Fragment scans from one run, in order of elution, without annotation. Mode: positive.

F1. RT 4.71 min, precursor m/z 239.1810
{"mz_values": [91.0153, 93.0323, 95.0463, 97.0627, 98.9374, 105.0333, 109.0642, 116.9514, 119.0522, 133.0697, 134.9637, 152.9777],
 "intensity_values": [4, 4, 7, 4, 100, 4, 3, 38, 3, 6, 21, 7]}

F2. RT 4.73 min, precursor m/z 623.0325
{"mz_values": [269.9185, 287.9325, 289.9272, 290.9121, 291.9235, 331.9417, 351.9477, 393.9617, 413.9685, 415.9646, 455.9811, 457.9756, 475.9880, 477.9841, 540.0036, 541.0053, 558.0148, 623.0313],
 "intensity_values": [7, 8, 8, 7, 6, 15, 10, 30, 16, 15, 22, 6, 24, 41, 100, 10, 36, 85]}

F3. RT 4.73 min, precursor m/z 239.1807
{"mz_values": [69.0256, 81.0279, 91.0148, 98.9367, 116.9507, 133.0688, 134.9636, 152.9769, 157.9816, 175.9955],
 "intensity_values": [8, 5, 5, 100, 43, 4, 20, 11, 3, 3]}

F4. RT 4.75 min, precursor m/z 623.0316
{"mz_values": [125.9574, 289.9283, 290.9117, 331.9418, 333.9365, 351.9488, 353.9436, 393.9616, 413.9702, 415.9648, 455.9816, 457.9789, 475.9881, 477.9849, 540.0033, 541.0076, 558.0153, 623.0317],
 "intensity_values": [7, 8, 5, 15, 7, 11, 7, 26, 17, 15, 20, 6, 26, 40, 100, 9, 33, 84]}

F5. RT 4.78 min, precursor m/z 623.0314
{"mz_values": [269.9205, 274.9152, 289.9276, 290.9120, 331.9410, 351.9486, 393.9618, 395.9576, 413.9696, 415.9641, 455.9816, 457.9771, 475.9880, 477.9829, 540.0036, 541.0063, 558.0156, 623.0314],
 "intensity_values": [6, 6, 8, 6, 16, 10, 30, 6, 16, 15, 21, 8, 25, 41, 100, 11, 34, 82]}

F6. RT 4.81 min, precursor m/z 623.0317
{"mz_values": [269.9192, 287.9309, 289.9273, 290.9120, 331.9412, 351.9476, 353.9444, 393.9615, 413.9695, 415.9631, 455.9824, 457.9770, 475.9888, 477.9844, 540.0038, 541.0052, 558.0153, 623.0314],
 "intensity_values": [6, 6, 8, 5, 16, 9, 6, 26, 16, 14, 21, 6, 23, 39, 100, 11, 33, 96]}

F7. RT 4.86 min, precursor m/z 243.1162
{"mz_values": [98.0193, 98.9374, 102.9305, 116.9508, 120.0477, 124.0537, 134.9652, 139.9670, 152.9777, 153.0348, 154.0439, 217.1111],
 "intensity_values": [6, 100, 7, 48, 17, 5, 21, 4, 9, 4, 15, 5]}

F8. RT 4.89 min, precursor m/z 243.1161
{"mz_values": [98.0210, 98.9372, 102.9301, 116.9508, 120.0204, 120.0483, 120.9469, 124.0530, 134.9648, 152.9765, 153.0371, 154.0453, 243.1166],
 "intensity_values": [7, 100, 8, 40, 4, 13, 3, 3, 10, 8, 3, 18, 8]}

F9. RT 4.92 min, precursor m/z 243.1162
{"mz_values": [70.0196, 98.0206, 98.9372, 99.9411, 102.9318, 116.9509, 120.0454, 124.0533, 134.9642, 139.9700, 154.0439],
 "intensity_values": [5, 6, 100, 3, 4, 34, 12, 6, 18, 3, 13]}

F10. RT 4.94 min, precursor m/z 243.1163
{"mz_values": [98.0209, 98.9368, 99.9400, 116.9508, 120.0462, 124.0511, 125.0392, 134.9640, 152.9759, 154.0452],
 "intensity_values": [5, 100, 4, 47, 19, 3, 4, 22, 5, 12]}

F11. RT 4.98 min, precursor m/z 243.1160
{"mz_values": [70.0201, 98.0218, 98.9371, 102.9313, 103.0171, 116.9508, 120.0465, 124.0528, 134.9649, 139.9723, 148.0574, 152.9776, 154.0432, 172.0869],
 "intensity_values": [3, 5, 100, 5, 5, 38, 18, 4, 20, 4, 4, 12, 7, 4]}

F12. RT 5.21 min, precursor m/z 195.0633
{"mz_values": [68.9997, 70.0221, 83.0188, 97.0010, 98.0217, 109.0039, 110.0352, 111.0182, 123.0090, 124.0804, 138.0346, 139.0367, 150.9415, 154.0440, 169.1077, 195.0625],
 "intensity_values": [1, 3, 9, 1, 1, 6, 32, 1, 19, 2, 100, 7, 1, 2, 1, 26]}

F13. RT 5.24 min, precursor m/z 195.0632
{"mz_values": [69.0004, 70.0207, 81.0021, 83.0185, 98.0194, 109.0030, 110.0349, 111.0188, 111.0352, 123.0086, 138.0345, 139.0365, 150.9377, 154.0435, 195.0635],
 "intensity_values": [3, 2, 2, 11, 2, 5, 32, 2, 2, 21, 100, 8, 1, 4, 26]}

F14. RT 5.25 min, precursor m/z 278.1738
{"mz_values": [91.0147, 105.0317, 115.0210, 117.0327, 120.9934, 129.0360, 148.9933, 149.9961, 155.0533, 156.0596, 179.0578, 191.0613, 203.0624, 204.0696, 205.0779, 217.0785, 218.0879, 233.1104],
 "intensity_values": [8, 15, 6, 14, 11, 11, 100, 11, 9, 6, 18, 33, 8, 19, 15, 8, 16, 25]}

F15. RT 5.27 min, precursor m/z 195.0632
{"mz_values": [68.9993, 81.0033, 82.0098, 83.0197, 98.0216, 109.0027, 110.0351, 111.0198, 123.0088, 124.0127, 124.0780, 132.9245, 138.0347, 139.0363, 153.0363, 154.0433, 195.0629],
 "intensity_values": [2, 1, 1, 8, 4, 6, 26, 2, 20, 2, 3, 1, 100, 6, 1, 4, 24]}

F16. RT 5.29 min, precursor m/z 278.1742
{"mz_values": [64.9937, 91.0163, 105.0319, 117.0339, 120.9957, 148.9933, 149.9970, 155.0593, 178.0499, 179.0571, 191.0591, 192.0670, 203.0627, 204.0677, 205.0789, 218.0865, 233.1133, 278.1756],
 "intensity_values": [4, 8, 12, 7, 10, 100, 13, 6, 3, 4, 13, 5, 5, 4, 4, 11, 6, 4]}

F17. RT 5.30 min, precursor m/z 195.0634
{"mz_values": [68.9997, 70.0207, 81.0046, 82.0107, 83.0190, 97.0004, 98.0216, 109.0040, 110.0351, 111.0202, 123.0085, 124.0792, 132.9268, 138.0344, 139.0375, 154.0441, 195.0631],
 "intensity_values": [2, 2, 2, 2, 6, 1, 3, 4, 27, 1, 16, 2, 1, 100, 5, 4, 20]}

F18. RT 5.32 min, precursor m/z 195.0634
{"mz_values": [68.9997, 70.0210, 72.0382, 83.0190, 96.9997, 98.0208, 109.0049, 110.0353, 111.0190, 123.0087, 124.0135, 124.0777, 132.9279, 136.0174, 138.0345, 139.0382, 154.0438, 195.0631],
 "intensity_values": [3, 3, 1, 10, 1, 3, 4, 28, 1, 19, 1, 1, 1, 1, 100, 4, 4, 24]}

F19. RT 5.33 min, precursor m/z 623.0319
{"mz_values": [125.9579, 269.9214, 289.9277, 331.9411, 351.9492, 353.9466, 373.9567, 393.9615, 413.9688, 415.9654, 455.9825, 457.9788, 475.9890, 477.9849, 540.0038, 541.0074, 558.0145, 623.0309],
 "intensity_values": [6, 5, 7, 13, 9, 5, 5, 23, 15, 12, 22, 9, 19, 41, 100, 9, 34, 93]}

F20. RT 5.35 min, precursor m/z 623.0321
{"mz_values": [269.9205, 289.9270, 329.9433, 331.9423, 351.9491, 353.9440, 373.9536, 393.9620, 413.9692, 415.9652, 455.9821, 457.9782, 475.9888, 477.9845, 540.0032, 541.0053, 558.0145, 623.0314],
 "intensity_values": [5, 11, 6, 15, 13, 5, 6, 27, 17, 16, 21, 7, 29, 41, 100, 11, 33, 87]}

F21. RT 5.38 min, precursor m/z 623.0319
{"mz_values": [269.9200, 289.9274, 311.9325, 331.9413, 351.9494, 353.9444, 373.9544, 393.9620, 413.9692, 415.9652, 455.9817, 457.9790, 475.9888, 477.9841, 540.0035, 541.0051, 558.0147, 623.0324],
 "intensity_values": [5, 7, 6, 14, 9, 6, 6, 25, 17, 14, 22, 6, 24, 40, 100, 10, 31, 85]}

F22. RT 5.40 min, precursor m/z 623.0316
{"mz_values": [287.9307, 289.9286, 329.9452, 331.9412, 351.9487, 353.9429, 373.9548, 393.9618, 413.9696, 415.9644, 455.9812, 457.9775, 475.9899, 477.9845, 540.0029, 541.0067, 558.0149, 623.0314],
 "intensity_values": [7, 6, 7, 13, 11, 6, 5, 27, 20, 15, 24, 6, 26, 43, 100, 10, 39, 87]}

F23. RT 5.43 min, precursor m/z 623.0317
{"mz_values": [269.9186, 289.9286, 311.9348, 331.9409, 333.9376, 351.9478, 353.9458, 393.9618, 413.9679, 415.9653, 455.9828, 457.9771, 475.9892, 477.9861, 540.0034, 541.0039, 558.0157, 623.0322],
 "intensity_values": [7, 8, 5, 14, 5, 11, 5, 25, 16, 12, 20, 7, 26, 37, 100, 12, 29, 80]}

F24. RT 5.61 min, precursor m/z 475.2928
{"mz_values": [90.9363, 104.9567, 128.9192, 186.9699, 195.0614, 228.9612, 251.0280, 252.0309, 269.0370, 307.0943, 308.0962, 325.1001, 363.1614, 364.1665, 419.2237],
 "intensity_values": [2, 4, 3, 4, 2, 2, 100, 19, 2, 82, 19, 4, 61, 18, 5]}

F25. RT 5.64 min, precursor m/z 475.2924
{"mz_values": [64.9318, 104.9550, 147.0860, 148.0887, 172.9562, 174.9903, 186.9707, 228.9636, 251.0280, 252.0308, 269.0358, 307.0952, 308.0999, 309.1011, 363.1614, 364.1634, 365.1692, 419.2253],
 "intensity_values": [1, 1, 3, 2, 1, 1, 2, 2, 100, 17, 2, 87, 15, 2, 67, 12, 3, 5]}

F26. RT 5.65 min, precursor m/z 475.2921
{"mz_values": [104.9550, 147.0867, 172.9530, 176.0374, 186.9684, 251.0284, 252.0322, 253.0301, 269.0406, 307.0953, 308.0982, 309.0989, 325.1011, 363.1612, 364.1628, 365.1633, 419.2236],
 "intensity_values": [3, 2, 1, 1, 1, 100, 16, 3, 2, 92, 18, 3, 2, 71, 15, 2, 4]}

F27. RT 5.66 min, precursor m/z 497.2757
{"mz_values": [104.9571, 186.9713, 268.9804, 441.2112, 442.2116, 497.2745],
 "intensity_values": [6, 14, 5, 42, 10, 100]}

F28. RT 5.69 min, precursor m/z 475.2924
{"mz_values": [90.9360, 104.9553, 128.9200, 162.0203, 172.9534, 186.9698, 195.0654, 251.0282, 252.0306, 269.0363, 307.0954, 308.0982, 325.1100, 363.1599, 364.1657, 365.1618, 419.2256],
 "intensity_values": [2, 4, 1, 2, 2, 3, 2, 100, 15, 4, 75, 15, 2, 52, 9, 2, 4]}

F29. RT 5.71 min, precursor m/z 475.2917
{"mz_values": [104.9555, 147.0875, 186.9685, 228.9601, 251.0278, 252.0302, 253.0346, 269.0401, 307.0940, 308.0983, 325.1081, 363.1609, 364.1646, 365.1721, 381.1754, 419.2256],
 "intensity_values": [5, 5, 4, 3, 100, 13, 2, 4, 93, 21, 4, 64, 16, 2, 2, 4]}

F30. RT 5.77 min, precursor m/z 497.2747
{"mz_values": [104.9558, 128.9212, 182.9261, 184.8621, 186.9704, 195.0603, 254.9612, 262.9639, 268.9788, 441.2088, 442.2141, 497.2742],
 "intensity_values": [34, 6, 9, 6, 20, 5, 4, 6, 14, 28, 6, 100]}

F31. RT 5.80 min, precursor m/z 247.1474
{"mz_values": [98.0247, 120.0463, 124.0533, 148.0580, 154.0436, 165.0850],
 "intensity_values": [5, 15, 100, 23, 6, 16]}

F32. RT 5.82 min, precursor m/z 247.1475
{"mz_values": [70.0183, 98.0218, 120.0463, 124.0531, 125.0547, 148.0555, 154.0474, 165.0878],
 "intensity_values": [5, 5, 7, 100, 8, 22, 7, 11]}

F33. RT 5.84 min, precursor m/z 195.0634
{"mz_values": [67.9918, 69.0006, 70.0212, 72.8928, 81.0014, 83.0188, 98.0211, 109.0028, 110.0352, 123.0092, 124.0780, 138.0343, 139.0354, 154.0459, 169.1057, 195.0633],
 "intensity_values": [2, 2, 4, 1, 2, 10, 2, 5, 27, 21, 2, 100, 4, 2, 2, 23]}

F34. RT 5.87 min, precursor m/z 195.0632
{"mz_values": [69.0011, 70.0208, 82.0125, 83.0196, 98.0228, 109.0029, 110.0353, 111.0200, 111.0376, 123.0084, 124.0134, 138.0347, 139.0380, 150.9407, 154.0425, 163.0355, 195.0633],
 "intensity_values": [4, 3, 1, 7, 4, 6, 31, 1, 1, 20, 2, 100, 6, 2, 4, 1, 23]}

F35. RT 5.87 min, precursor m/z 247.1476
{"mz_values": [80.9054, 83.0178, 120.0457, 124.0533, 148.0561, 154.0444, 165.0856],
 "intensity_values": [5, 4, 10, 100, 33, 6, 11]}

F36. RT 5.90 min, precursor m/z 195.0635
{"mz_values": [67.9928, 69.0018, 70.0200, 82.0118, 83.0189, 98.0214, 109.0019, 110.0354, 111.0200, 111.0379, 123.0087, 124.0777, 135.0332, 138.0343, 139.0375, 154.0450, 169.1060, 195.0628],
 "intensity_values": [2, 2, 2, 2, 8, 4, 6, 27, 3, 2, 18, 2, 1, 100, 11, 4, 2, 28]}

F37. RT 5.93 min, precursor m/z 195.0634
{"mz_values": [69.0004, 70.0211, 81.0037, 83.0195, 98.0194, 109.0043, 110.0349, 111.0372, 123.0089, 135.0613, 138.0345, 139.0367, 151.0670, 153.0381, 154.0453, 195.0631],
 "intensity_values": [2, 2, 3, 7, 4, 2, 26, 3, 15, 1, 100, 6, 2, 2, 2, 31]}

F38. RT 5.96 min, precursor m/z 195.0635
{"mz_values": [68.9987, 70.0196, 81.0031, 83.0187, 96.9999, 98.0218, 109.0025, 110.0351, 111.0374, 123.0087, 124.0793, 138.0348, 139.0363, 151.0928, 153.0361, 154.0431, 169.1060, 195.0629],
 "intensity_values": [1, 1, 2, 5, 1, 4, 5, 24, 2, 16, 2, 100, 4, 1, 2, 2, 2, 23]}

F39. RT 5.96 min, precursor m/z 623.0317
{"mz_values": [228.9624, 269.9193, 287.9307, 289.9284, 329.9426, 331.9406, 351.9478, 393.9619, 413.9670, 415.9624, 455.9811, 457.9773, 475.9902, 477.9833, 540.0025, 541.0068, 558.0143, 623.0316],
 "intensity_values": [8, 5, 6, 8, 5, 12, 10, 27, 16, 13, 21, 7, 24, 41, 100, 11, 31, 89]}

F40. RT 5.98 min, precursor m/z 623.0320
{"mz_values": [228.9615, 287.9333, 289.9276, 329.9470, 331.9405, 351.9498, 353.9433, 393.9615, 413.9696, 415.9644, 455.9810, 457.9774, 475.9897, 477.9837, 540.0026, 541.0060, 558.0154, 623.0327],
 "intensity_values": [6, 5, 6, 5, 10, 10, 4, 22, 14, 13, 16, 5, 22, 35, 100, 9, 30, 85]}

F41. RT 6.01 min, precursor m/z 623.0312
{"mz_values": [228.9628, 247.9123, 290.9129, 291.9260, 331.9404, 351.9494, 393.9616, 413.9695, 415.9634, 455.9806, 457.9772, 475.9886, 477.9843, 478.9841, 540.0023, 541.0026, 558.0145, 623.0317],
 "intensity_values": [7, 5, 6, 6, 15, 9, 27, 16, 13, 23, 7, 26, 43, 5, 100, 10, 30, 94]}

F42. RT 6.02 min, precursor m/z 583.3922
{"mz_values": [104.9562, 176.0385, 184.8647, 186.9709, 200.9268, 214.9484, 228.9641, 268.9812, 287.0109, 304.2488, 519.2598, 558.0124, 583.3903],
 "intensity_values": [7, 7, 8, 11, 4, 9, 7, 7, 4, 8, 11, 6, 100]}

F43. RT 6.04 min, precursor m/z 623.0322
{"mz_values": [125.9586, 228.9616, 289.9274, 329.9441, 331.9407, 351.9471, 373.9528, 391.9669, 393.9623, 413.9693, 415.9651, 455.9821, 475.9882, 477.9829, 540.0026, 541.0070, 558.0138, 623.0312],
 "intensity_values": [6, 8, 10, 6, 15, 9, 6, 6, 26, 16, 14, 17, 22, 40, 100, 8, 30, 85]}

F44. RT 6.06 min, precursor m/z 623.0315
{"mz_values": [228.9630, 269.9188, 289.9276, 331.9418, 351.9479, 353.9453, 393.9624, 413.9703, 415.9657, 455.9810, 457.9775, 475.9891, 477.9842, 478.9827, 540.0028, 541.0054, 558.0143, 623.0312],
 "intensity_values": [8, 7, 6, 11, 9, 5, 26, 11, 15, 21, 6, 22, 35, 5, 100, 9, 30, 96]}

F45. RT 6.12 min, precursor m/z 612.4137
{"mz_values": [104.9567, 128.9212, 214.9459, 228.9621, 266.8735, 268.9782, 378.9730, 392.9846, 609.3447, 612.4113],
 "intensity_values": [3, 3, 11, 29, 2, 2, 3, 6, 4, 100]}

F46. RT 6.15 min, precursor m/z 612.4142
{"mz_values": [104.9557, 172.9507, 186.9719, 188.9408, 214.9447, 228.9631, 229.9630, 268.9806, 301.1942, 366.8360, 378.9684, 609.3385, 610.3492, 612.4133],
 "intensity_values": [5, 3, 7, 4, 10, 42, 3, 3, 3, 3, 3, 4, 3, 100]}

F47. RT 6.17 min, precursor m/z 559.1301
{"mz_values": [104.9553, 175.0099, 184.8644, 225.0293, 228.9617, 254.9677, 266.8792, 301.0453, 301.1961, 302.2015, 357.0564, 559.1292],
 "intensity_values": [12, 5, 17, 6, 17, 6, 6, 7, 42, 8, 11, 100]}

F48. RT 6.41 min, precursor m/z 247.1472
{"mz_values": [83.0189, 120.0445, 124.0527, 148.0566, 165.0852, 184.8598],
 "intensity_values": [4, 4, 100, 26, 15, 3]}

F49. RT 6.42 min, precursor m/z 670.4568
{"mz_values": [184.8637, 186.9699, 188.9446, 195.0627, 214.9488, 228.9630, 244.9304, 346.7809, 519.2576, 520.2593, 670.4570],
 "intensity_values": [5, 3, 4, 8, 5, 19, 4, 3, 18, 4, 100]}

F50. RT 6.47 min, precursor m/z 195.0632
{"mz_values": [81.0001, 83.0200, 109.0050, 110.0345, 123.0091, 138.0344, 139.0392, 195.0635],
 "intensity_values": [2, 9, 4, 34, 17, 100, 8, 30]}

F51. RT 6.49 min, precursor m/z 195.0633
{"mz_values": [70.0197, 83.0198, 98.0213, 109.0028, 110.0347, 111.0389, 123.0091, 138.0344, 139.0367, 154.0444, 195.0638],
 "intensity_values": [3, 10, 4, 2, 27, 2, 15, 100, 6, 3, 27]}

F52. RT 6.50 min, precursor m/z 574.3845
{"mz_values": [128.9205, 172.9505, 176.0357, 184.8637, 186.9724, 195.0645, 214.9436, 228.9620, 246.9323, 248.9893, 266.8705, 268.9857, 346.7751, 519.2569, 553.8624, 574.3847],
 "intensity_values": [2, 1, 2, 5, 2, 1, 3, 1, 2, 1, 3, 2, 2, 4, 1, 100]}

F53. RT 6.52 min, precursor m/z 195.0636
{"mz_values": [83.0185, 100.0361, 109.0028, 110.0352, 111.0190, 123.0092, 136.0199, 138.0342, 139.0377, 195.0626],
 "intensity_values": [9, 2, 7, 30, 2, 17, 2, 100, 5, 27]}

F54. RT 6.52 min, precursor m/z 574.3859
{"mz_values": [104.9572, 184.8640, 186.9706, 214.9473, 228.9656, 266.8773, 329.2242, 346.7791, 348.8819, 411.2395, 493.2456, 553.3647, 574.3851],
 "intensity_values": [2, 7, 2, 1, 2, 3, 3, 1, 2, 2, 1, 2, 100]}

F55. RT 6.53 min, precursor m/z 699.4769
{"mz_values": [175.1056, 184.8633, 186.9704, 209.9267, 228.9624, 268.9803, 308.8665, 519.2635, 633.1511, 634.1566, 696.3565, 699.4756],
 "intensity_values": [3, 3, 5, 3, 7, 3, 2, 3, 3, 3, 2, 100]}

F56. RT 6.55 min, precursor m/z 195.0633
{"mz_values": [70.0206, 82.0118, 83.0192, 84.0225, 109.0033, 110.0343, 111.0408, 123.0087, 138.0347, 139.0393, 149.0804, 154.0466, 195.0630],
 "intensity_values": [6, 2, 17, 2, 8, 30, 3, 26, 100, 6, 3, 4, 24]}

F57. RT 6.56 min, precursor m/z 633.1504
{"mz_values": [104.9548, 184.8642, 185.8668, 207.0048, 226.8547, 266.8770, 283.0315, 284.9954, 286.9920, 300.0446, 329.2298, 330.2341, 355.0569, 356.0561, 357.0554, 603.4153, 603.9064, 633.1503],
 "intensity_values": [4, 8, 5, 4, 3, 4, 3, 5, 4, 4, 78, 12, 6, 4, 9, 4, 3, 100]}

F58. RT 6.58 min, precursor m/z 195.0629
{"mz_values": [70.0210, 83.0193, 98.0202, 109.0028, 110.0352, 123.0084, 124.0098, 138.0342, 139.0362, 154.0461, 195.0626],
 "intensity_values": [5, 11, 4, 6, 32, 13, 2, 100, 7, 6, 20]}

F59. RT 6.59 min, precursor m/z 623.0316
{"mz_values": [289.9281, 331.9426, 351.9477, 373.9557, 393.9606, 395.9576, 413.9672, 415.9644, 455.9825, 457.9828, 475.9878, 477.9849, 540.0023, 541.0044, 558.0156, 559.0270, 620.9116, 623.0315],
 "intensity_values": [10, 16, 6, 7, 21, 6, 13, 19, 21, 7, 19, 40, 100, 12, 35, 7, 7, 90]}

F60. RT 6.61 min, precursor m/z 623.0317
{"mz_values": [269.9216, 289.9287, 290.9114, 331.9428, 351.9471, 373.9559, 393.9615, 413.9694, 415.9624, 455.9823, 475.9893, 477.9828, 540.0033, 541.0081, 558.0165, 620.4088, 620.9119, 623.0315],
 "intensity_values": [8, 9, 8, 13, 9, 8, 29, 14, 14, 24, 24, 46, 100, 10, 32, 12, 12, 99]}

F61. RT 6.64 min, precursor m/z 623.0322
{"mz_values": [269.9173, 274.9167, 289.9294, 311.9326, 331.9419, 351.9478, 393.9638, 413.9689, 415.9663, 455.9809, 475.9895, 477.9831, 540.0029, 541.0067, 558.0162, 620.4111, 620.9074, 623.0320],
 "intensity_values": [7, 5, 8, 6, 14, 7, 22, 14, 14, 20, 21, 48, 100, 9, 25, 8, 8, 74]}

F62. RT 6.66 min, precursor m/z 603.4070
{"mz_values": [104.9575, 172.9528, 184.8641, 186.9715, 188.9413, 228.9629, 266.8765, 268.9779, 308.8644, 346.7714, 416.8712, 519.1861, 519.2584, 520.2634, 582.3831, 601.4091, 601.4688, 603.4069],
 "intensity_values": [2, 1, 2, 3, 1, 2, 1, 2, 2, 2, 1, 1, 36, 9, 2, 1, 2, 100]}

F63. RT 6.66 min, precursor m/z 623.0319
{"mz_values": [184.8641, 245.9178, 289.9279, 331.9411, 351.9480, 393.9612, 395.9555, 413.9682, 415.9646, 455.9791, 475.9877, 477.9839, 478.9870, 540.0024, 541.0070, 558.0143, 620.4094, 623.0318],
 "intensity_values": [7, 7, 7, 11, 10, 21, 8, 18, 18, 24, 25, 41, 6, 100, 11, 36, 8, 92]}

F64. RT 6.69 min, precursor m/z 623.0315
{"mz_values": [184.8631, 228.9616, 269.9191, 287.9324, 289.9257, 331.9409, 351.9472, 393.9621, 413.9691, 415.9637, 455.9802, 475.9905, 477.9852, 540.0044, 541.0035, 558.0127, 620.4060, 623.0311],
 "intensity_values": [15, 7, 8, 10, 10, 18, 11, 32, 18, 18, 21, 34, 43, 100, 12, 34, 6, 99]}

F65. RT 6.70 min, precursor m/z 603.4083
{"mz_values": [104.9545, 176.0385, 184.8633, 186.9680, 195.0608, 209.9252, 226.8577, 228.9621, 254.9629, 266.8734, 301.1915, 348.8798, 519.2586, 520.2625, 521.2621, 600.3916, 601.4423, 603.4072],
 "intensity_values": [4, 4, 10, 7, 3, 3, 8, 8, 4, 4, 2, 3, 100, 28, 4, 2, 5, 81]}

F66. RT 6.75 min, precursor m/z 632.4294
{"mz_values": [157.0927, 172.9534, 184.8618, 186.9708, 188.9427, 214.9445, 228.9614, 266.8746, 284.8006, 344.7802, 346.7786, 366.8083, 413.2620, 611.3979, 611.9052, 632.4291],
 "intensity_values": [1, 1, 2, 1, 1, 1, 2, 1, 1, 1, 1, 1, 1, 1, 1, 100]}

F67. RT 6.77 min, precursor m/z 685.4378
{"mz_values": [162.8770, 184.8628, 186.9690, 214.9488, 226.8563, 228.9622, 266.8736, 337.9675, 519.2569, 520.2604, 521.2637, 683.4612, 685.4382],
 "intensity_values": [1, 2, 1, 1, 1, 2, 1, 1, 9, 2, 1, 3, 100]}

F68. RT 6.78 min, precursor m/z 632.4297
{"mz_values": [157.0929, 184.8618, 186.9721, 214.9473, 244.9375, 266.8745, 284.7993, 346.7758, 612.9197, 632.4288],
 "intensity_values": [1, 2, 1, 1, 1, 1, 1, 1, 1, 100]}

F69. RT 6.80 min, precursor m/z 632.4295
{"mz_values": [104.9566, 176.0376, 184.8636, 186.9697, 196.9723, 228.9663, 260.8679, 266.8743, 284.7978, 346.7787, 632.4287],
 "intensity_values": [1, 1, 4, 2, 1, 1, 1, 2, 1, 1, 100]}

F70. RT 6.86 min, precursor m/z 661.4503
{"mz_values": [104.9556, 184.8642, 186.9708, 196.9699, 214.9504, 228.9613, 254.9640, 266.8737, 268.9799, 495.2620, 496.2630, 519.2611, 551.3268, 607.3842, 640.4296, 659.5160, 661.4506],
 "intensity_values": [1, 3, 3, 1, 1, 2, 2, 2, 2, 3, 1, 7, 2, 2, 1, 2, 100]}

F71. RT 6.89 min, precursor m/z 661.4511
{"mz_values": [104.9567, 157.0939, 160.9897, 184.8643, 186.9700, 214.9453, 228.9621, 254.9632, 266.8770, 284.7964, 346.7778, 495.2616, 519.2582, 551.3264, 552.3359, 607.3895, 640.9141, 661.4505],
 "intensity_values": [1, 2, 1, 2, 1, 1, 2, 1, 2, 1, 1, 3, 3, 3, 1, 2, 1, 100]}

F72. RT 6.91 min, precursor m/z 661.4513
{"mz_values": [176.0393, 184.8637, 214.9444, 228.9645, 252.8622, 266.8756, 268.9818, 284.7944, 347.7799, 495.2573, 519.2569, 520.2704, 551.3216, 601.5046, 607.3965, 659.4275, 659.4922, 661.4506],
 "intensity_values": [1, 1, 1, 1, 1, 1, 1, 1, 1, 2, 3, 1, 2, 1, 2, 1, 1, 100]}

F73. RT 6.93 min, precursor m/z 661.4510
{"mz_values": [104.9555, 184.8642, 186.9720, 228.9589, 266.8752, 268.9809, 336.9762, 346.7754, 347.7716, 348.8863, 495.2631, 496.2701, 519.2570, 551.3228, 607.3943, 659.4995, 661.4509],
 "intensity_values": [1, 4, 1, 2, 3, 1, 1, 2, 1, 1, 3, 1, 3, 2, 2, 1, 100]}

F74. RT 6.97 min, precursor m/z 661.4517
{"mz_values": [104.9572, 157.0933, 184.8622, 186.9674, 196.9697, 226.8518, 228.9637, 266.8737, 268.9835, 346.7728, 366.8016, 495.2559, 519.2588, 520.2567, 551.3168, 600.4966, 607.3911, 661.4514],
 "intensity_values": [5, 6, 9, 5, 5, 5, 6, 14, 7, 8, 5, 10, 18, 5, 8, 5, 9, 100]}

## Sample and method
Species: Paenibacillus
Acquired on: impact HD
Study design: Paenibacillus cultures were grown in nutrient broth or BHI medium supplemented with coffee extracts or other additives (S1, S2) at several doses. Cultures were sampled at 48 h and 96 h to see how additives change the metabolome.
Sample: material: bacterial culture extract; medium: BHI; treatment: no additive; time: 96 h
Study: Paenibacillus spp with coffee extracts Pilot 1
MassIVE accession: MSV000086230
